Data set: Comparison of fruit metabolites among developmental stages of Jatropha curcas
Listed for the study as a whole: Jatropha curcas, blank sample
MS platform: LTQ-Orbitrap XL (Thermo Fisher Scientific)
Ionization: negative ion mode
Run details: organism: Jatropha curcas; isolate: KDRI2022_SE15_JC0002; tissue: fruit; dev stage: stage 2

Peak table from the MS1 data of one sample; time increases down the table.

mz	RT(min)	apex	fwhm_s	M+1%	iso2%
992.686	47.21	1.0e5	40	-	-
564.329	47.24	4.1e5	42	-	-
125.024	47.24	1.5e5	83	-	-
1147.690	47.30	1.5e5	58	-	-
766.393	47.33	1.4e5	12	46	-
565.332	47.33	1.2e5	42	-	-
463.290	47.36	3.5e5	14	36	-
528.164	47.47	1.0e5	76	-	-
713.510	47.56	1.2e5	84	-	-
208.063	47.59	1.9e5	42	-	-
397.258	47.59	1.1e5	14	-	-
435.250	47.62	7.7e5	48	23	-
775.547	47.62	6.1e5	88	37	12
387.230	47.62	5.2e5	11	17	27
505.255	47.62	1.7e5	18	31	-
1392.110	47.62	1.0e5	23	-	-
1362.063	47.62	1.0e5	19	99	61
700.361	47.62	9.9e4	14	37	-
419.219	47.68	1.2e5	25	-	-
784.359	47.68	1.1e5	37	-	-
1448.786	47.77	3.0e5	296	97	-
1319.647	47.77	1.8e5	204	-	-
877.329	47.77	1.0e5	39	-	-
467.227	48.03	3.8e5	18	31	-
1261.544	48.03	3.7e5	40	63	-
277.216	48.03	3.3e5	19	19	-
395.243	48.06	9.9e5	18	21	-
651.188	48.06	2.8e5	30	-	-
463.290	48.06	2.1e5	16	34	-
433.225	48.06	1.5e5	33	22	-
766.393	48.06	1.2e5	14	54	-
849.511	48.06	1.1e5	14	45	-
653.184	48.09	1.7e5	25	-	-
863.445	48.15	6.9e5	26	50	13
1151.711	48.15	1.9e5	30	-	-
1181.758	48.18	1.9e5	35	52	27
1073.797	48.21	2.6e5	37	68	36
1147.816	48.21	1.1e5	23	-	-
1152.714	48.24	1.3e5	37	40	-
295.227	48.65	2.4e5	14	15	-
